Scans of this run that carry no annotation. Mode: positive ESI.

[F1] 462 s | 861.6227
184.079 | 28
185.076 | 10
208.005 | 6
258.866 | 7
347.217 | 22
348.217 | 10
349.228 | 10
349.272 | 11
527.241 | 7
537.394 | 100
537.472 | 11
538.179 | 9
538.397 | 47
539.398 | 18

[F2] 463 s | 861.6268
165.120 | 8
184.075 | 13
187.155 | 8
265.290 | 9
310.998 | 8
347.219 | 15
401.067 | 7
537.189 | 8
537.394 | 100
538.397 | 32
539.391 | 14
672.951 | 8
693.908 | 8
845.072 | 9

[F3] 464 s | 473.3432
79.064 | 17
123.047 | 11
142.994 | 12
164.936 | 13
167.123 | 12
173.075 | 10
184.072 | 10
194.126 | 10
267.093 | 12
337.231 | 19
355.220 | 13
397.230 | 11
471.277 | 12
473.344 | 100

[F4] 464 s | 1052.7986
149.000 | 7
321.225 | 6
357.032 | 7
429.240 | 6
444.190 | 6
537.393 | 100
538.330 | 6
538.395 | 30
539.400 | 18
539.455 | 7
540.386 | 7
674.730 | 7
758.407 | 7
815.943 | 7

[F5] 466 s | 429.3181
68.002 | 11
97.109 | 13
111.065 | 11
160.950 | 13
165.093 | 20
166.107 | 12
173.138 | 12
184.940 | 11
219.101 | 13
223.180 | 11
273.179 | 13
324.327 | 16
325.332 | 11
429.316 | 100

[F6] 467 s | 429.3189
165.093 | 22
165.125 | 10
184.076 | 10
185.016 | 11
185.048 | 10
186.989 | 12
227.045 | 11
265.160 | 10
309.345 | 10
311.292 | 10
324.324 | 22
371.191 | 10
410.146 | 11
429.319 | 100

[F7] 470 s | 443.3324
119.148 | 15
123.118 | 13
131.001 | 12
134.107 | 13
140.074 | 12
165.084 | 14
182.080 | 13
183.069 | 14
210.017 | 13
303.236 | 13
400.680 | 15
437.046 | 13
441.362 | 13
443.331 | 100

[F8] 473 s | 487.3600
123.122 | 13
154.053 | 13
164.931 | 14
177.118 | 13
184.894 | 11
321.136 | 11
355.298 | 11
424.201 | 11
431.247 | 15
478.176 | 13
478.211 | 14
480.714 | 12
485.261 | 13
487.362 | 100

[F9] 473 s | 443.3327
85.042 | 10
95.096 | 9
110.076 | 9
119.095 | 9
121.112 | 10
145.055 | 12
152.083 | 10
177.091 | 9
198.983 | 9
214.960 | 9
289.024 | 12
397.289 | 10
405.257 | 10
443.332 | 100

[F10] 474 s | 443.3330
94.083 | 11
112.087 | 12
123.118 | 9
150.135 | 11
164.122 | 10
214.014 | 10
222.945 | 10
227.147 | 11
306.206 | 10
385.195 | 10
403.210 | 10
409.276 | 9
425.032 | 13
443.331 | 100

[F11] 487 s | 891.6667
156.943 | 5
184.077 | 38
375.284 | 7
376.822 | 5
377.270 | 10
379.222 | 5
514.439 | 5
537.394 | 100
538.397 | 45
538.482 | 6
539.400 | 14
559.281 | 5
833.441 | 6
834.534 | 5

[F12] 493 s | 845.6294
86.108 | 6
184.076 | 12
185.083 | 7
194.162 | 6
331.225 | 61
331.294 | 6
332.229 | 21
344.224 | 6
372.263 | 6
384.244 | 6
426.805 | 6
537.391 | 100
538.397 | 36
539.396 | 24

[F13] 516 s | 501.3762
95.094 | 9
186.918 | 11
187.101 | 9
189.123 | 10
232.899 | 10
238.121 | 9
267.157 | 9
279.154 | 11
385.273 | 11
419.310 | 10
441.332 | 9
464.231 | 10
499.379 | 9
501.373 | 100

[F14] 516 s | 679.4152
146.091 | 7
164.934 | 7
184.077 | 36
295.231 | 7
319.254 | 10
323.187 | 8
373.204 | 6
381.261 | 7
382.209 | 7
528.307 | 8
537.392 | 14
538.391 | 12
677.614 | 7
679.415 | 100

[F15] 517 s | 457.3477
95.092 | 6
149.107 | 6
165.091 | 6
165.168 | 6
169.827 | 6
170.828 | 6
177.157 | 7
181.086 | 6
231.091 | 6
239.993 | 6
343.270 | 6
435.364 | 6
455.216 | 6
457.349 | 100

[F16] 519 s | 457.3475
95.094 | 15
109.108 | 10
183.063 | 10
185.086 | 12
186.210 | 11
187.111 | 10
189.025 | 9
319.204 | 10
345.198 | 9
348.233 | 9
415.148 | 10
415.314 | 11
443.284 | 11
457.349 | 100

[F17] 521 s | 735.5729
184.074 | 42
185.079 | 9
239.030 | 9
283.261 | 7
313.268 | 11
337.128 | 9
339.190 | 8
343.199 | 7
376.315 | 8
379.280 | 100
380.286 | 34
537.411 | 9
597.486 | 10
599.500 | 8

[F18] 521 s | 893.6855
184.077 | 11
232.110 | 7
252.996 | 7
311.299 | 6
375.287 | 18
376.247 | 8
377.293 | 13
459.378 | 6
527.131 | 6
534.192 | 7
537.393 | 100
538.395 | 63
539.399 | 11
541.127 | 6

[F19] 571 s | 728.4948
117.097 | 32
157.124 | 18
175.135 | 31
184.077 | 95
233.173 | 44
244.166 | 33
269.863 | 16
274.201 | 17
484.287 | 16
487.321 | 16
585.521 | 51
621.447 | 16
725.481 | 16
728.495 | 100

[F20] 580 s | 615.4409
99.051 | 14
102.075 | 14
133.098 | 12
139.115 | 12
199.095 | 12
215.106 | 26
256.244 | 14
263.128 | 22
291.218 | 12
375.322 | 13
448.927 | 12
612.009 | 13
613.325 | 13
615.442 | 100

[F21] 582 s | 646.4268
195.099 | 6
234.152 | 12
235.182 | 8
279.134 | 8
391.203 | 6
422.179 | 9
437.293 | 7
473.437 | 6
474.282 | 9
534.304 | 7
586.403 | 24
643.496 | 9
644.420 | 7
646.429 | 100

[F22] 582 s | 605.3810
132.096 | 19
140.116 | 19
147.092 | 18
157.102 | 28
177.135 | 29
193.126 | 26
210.151 | 56
213.125 | 27
221.197 | 27
222.150 | 18
238.183 | 32
282.172 | 33
285.110 | 100
603.408 | 48

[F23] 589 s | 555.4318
148.051 | 14
162.133 | 16
163.115 | 24
190.124 | 24
198.148 | 14
202.899 | 19
234.113 | 43
236.127 | 63
252.126 | 35
254.139 | 100
263.237 | 14
343.144 | 14
386.227 | 21
427.306 | 15

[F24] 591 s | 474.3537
47.031 | 9
125.075 | 9
136.052 | 10
149.027 | 10
155.108 | 10
171.111 | 13
215.123 | 9
347.303 | 12
362.228 | 57
363.231 | 19
417.282 | 10
429.373 | 9
471.325 | 9
474.354 | 100

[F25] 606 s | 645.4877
114.112 | 12
133.091 | 9
137.041 | 12
157.124 | 13
293.247 | 13
309.086 | 8
321.146 | 9
335.131 | 8
338.114 | 10
338.176 | 9
343.232 | 9
373.276 | 9
535.289 | 10
645.491 | 100

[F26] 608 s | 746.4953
279.273 | 54
385.273 | 100
386.271 | 52
551.325 | 53
552.333 | 58
601.508 | 42
603.518 | 82
607.394 | 75
608.397 | 46
663.458 | 51
664.456 | 51
685.425 | 64
686.467 | 64
746.495 | 85

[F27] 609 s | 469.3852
125.097 | 8
129.095 | 7
149.063 | 8
184.892 | 8
192.823 | 7
205.125 | 10
205.202 | 7
255.033 | 8
330.222 | 7
406.382 | 10
422.401 | 7
427.291 | 6
451.348 | 7
469.382 | 100

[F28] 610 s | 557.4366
133.084 | 5
137.139 | 6
185.107 | 5
212.246 | 5
334.862 | 5
359.303 | 5
387.351 | 5
421.437 | 5
445.350 | 5
455.169 | 5
497.398 | 5
515.323 | 5
555.405 | 5
557.437 | 100

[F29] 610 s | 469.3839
92.064 | 6
107.967 | 7
137.139 | 7
140.076 | 7
154.092 | 6
199.906 | 7
236.110 | 9
247.168 | 6
373.318 | 7
411.204 | 7
417.297 | 9
451.267 | 8
467.536 | 6
469.387 | 100

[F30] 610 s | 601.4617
97.087 | 15
118.091 | 11
150.065 | 12
162.910 | 14
207.151 | 11
223.212 | 15
246.852 | 12
250.139 | 13
278.248 | 12
338.059 | 11
343.137 | 11
429.366 | 11
599.555 | 14
601.463 | 100

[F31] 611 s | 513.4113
119.093 | 4
177.038 | 4
194.056 | 4
195.118 | 4
225.979 | 5
240.146 | 4
262.853 | 4
297.137 | 5
303.080 | 4
365.787 | 4
381.808 | 4
450.297 | 5
511.411 | 4
513.410 | 100

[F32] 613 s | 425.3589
91.062 | 11
97.080 | 12
111.048 | 11
111.121 | 12
117.076 | 13
184.886 | 12
208.060 | 10
280.984 | 11
284.812 | 10
305.178 | 11
323.155 | 11
405.241 | 11
423.146 | 11
425.361 | 100

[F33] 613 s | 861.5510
267.125 | 21
415.174 | 51
416.175 | 29
428.445 | 21
471.236 | 100
472.240 | 52
527.299 | 93
528.303 | 48
529.319 | 18
563.225 | 19
583.361 | 29
675.356 | 21
676.367 | 18
693.360 | 19

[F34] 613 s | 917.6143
415.176 | 69
471.235 | 95
527.302 | 100
528.301 | 78
581.238 | 75
582.239 | 42
619.293 | 69
637.294 | 52
638.300 | 62
675.346 | 80
676.352 | 47
693.364 | 43
732.416 | 53
749.428 | 48

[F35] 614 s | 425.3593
107.090 | 6
121.104 | 3
215.140 | 3
226.045 | 2
235.208 | 3
241.108 | 3
272.207 | 3
287.158 | 3
301.045 | 3
363.179 | 5
387.316 | 4
405.376 | 3
411.313 | 3
425.358 | 100

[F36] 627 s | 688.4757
89.070 | 8
125.077 | 8
232.141 | 9
245.140 | 8
262.180 | 9
308.148 | 10
309.154 | 9
458.224 | 8
525.357 | 8
628.458 | 10
632.444 | 15
685.436 | 46
686.445 | 43
688.476 | 100

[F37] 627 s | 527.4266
109.106 | 10
129.075 | 11
166.109 | 10
184.888 | 12
190.911 | 12
279.128 | 10
301.128 | 10
313.210 | 9
335.306 | 9
345.213 | 10
355.257 | 9
359.820 | 11
417.359 | 11
527.428 | 100

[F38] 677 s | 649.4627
121.069 | 13
169.118 | 14
195.071 | 13
213.077 | 35
226.958 | 12
251.074 | 15
317.039 | 13
365.221 | 14
365.263 | 12
415.121 | 13
535.323 | 14
537.339 | 14
647.446 | 100
649.466 | 95

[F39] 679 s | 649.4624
191.130 | 13
213.078 | 21
216.938 | 16
306.214 | 16
343.185 | 13
343.218 | 12
378.223 | 14
535.326 | 19
537.334 | 32
537.418 | 15
619.741 | 13
624.436 | 15
647.441 | 100
649.464 | 89

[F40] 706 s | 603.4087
53.986 | 17
106.958 | 18
133.089 | 17
184.975 | 22
185.178 | 17
265.169 | 20
310.303 | 17
352.352 | 17
368.953 | 18
472.883 | 18
547.376 | 20
563.467 | 18
601.493 | 19
603.400 | 100

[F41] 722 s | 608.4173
87.057 | 10
95.094 | 10
191.025 | 10
236.165 | 10
282.314 | 14
367.172 | 9
388.232 | 11
431.721 | 9
472.347 | 9
520.575 | 18
521.575 | 11
605.388 | 13
606.410 | 13
608.418 | 100

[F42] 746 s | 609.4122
87.053 | 15
148.984 | 14
226.955 | 13
301.207 | 14
310.286 | 15
329.092 | 13
338.209 | 14
339.274 | 14
355.752 | 13
510.551 | 20
539.415 | 14
607.427 | 14
607.518 | 13
609.412 | 100

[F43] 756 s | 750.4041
226.954 | 20
293.158 | 13
338.224 | 14
381.009 | 14
407.300 | 15
474.337 | 15
513.164 | 13
614.190 | 13
709.379 | 100
710.383 | 64
711.377 | 67
712.373 | 30
747.580 | 14
750.409 | 14

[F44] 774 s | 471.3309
87.057 | 10
136.059 | 16
161.139 | 13
198.115 | 12
230.252 | 11
251.128 | 10
316.865 | 12
339.150 | 11
406.212 | 11
411.290 | 10
427.302 | 11
443.239 | 12
469.344 | 13
471.329 | 100

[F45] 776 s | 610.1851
221.101 | 34
266.999 | 53
268.301 | 26
281.050 | 30
282.319 | 100
299.060 | 59
355.069 | 92
356.067 | 46
415.042 | 23
420.993 | 24
520.581 | 39
521.600 | 22
523.188 | 21
608.671 | 22

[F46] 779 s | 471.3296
80.956 | 12
95.090 | 10
95.960 | 13
122.990 | 12
133.103 | 13
267.177 | 15
275.008 | 12
323.212 | 12
399.245 | 12
423.116 | 10
434.212 | 14
466.898 | 11
469.384 | 19
471.326 | 100

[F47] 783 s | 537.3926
135.004 | 7
154.092 | 7
159.977 | 7
163.010 | 8
242.292 | 7
257.186 | 7
273.152 | 8
282.277 | 13
311.293 | 10
331.194 | 7
373.168 | 7
479.241 | 7
535.323 | 7
537.391 | 100

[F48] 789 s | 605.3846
206.903 | 16
226.259 | 12
251.065 | 12
262.999 | 13
282.318 | 19
285.007 | 12
447.304 | 13
520.580 | 12
537.244 | 13
537.395 | 100
538.398 | 47
539.396 | 30
603.408 | 28
603.811 | 12

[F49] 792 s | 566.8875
86.099 | 15
90.984 | 9
137.104 | 13
140.985 | 12
158.967 | 56
162.016 | 9
184.076 | 11
218.918 | 13
226.953 | 100
245.997 | 14
309.324 | 10
312.330 | 9
362.925 | 17
381.195 | 10

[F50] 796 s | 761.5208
124.042 | 17
158.970 | 13
184.077 | 100
185.080 | 14
218.924 | 10
226.947 | 13
242.288 | 16
247.117 | 85
248.122 | 16
537.394 | 27
538.396 | 11
623.495 | 23
758.553 | 15
759.572 | 12

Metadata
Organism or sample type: Mus musculus
Acquired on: maXis
Preparation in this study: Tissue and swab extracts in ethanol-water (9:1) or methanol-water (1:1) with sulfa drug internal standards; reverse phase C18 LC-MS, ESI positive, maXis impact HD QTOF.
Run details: method: extraction ethanol-water (9:1); C18 positive ESI; health: healthy; extract: ethanol-water (9:1); genotype: germ free; sex: female
Study: 3D Germ Free and Specific Pathogen Free Mice
Accession: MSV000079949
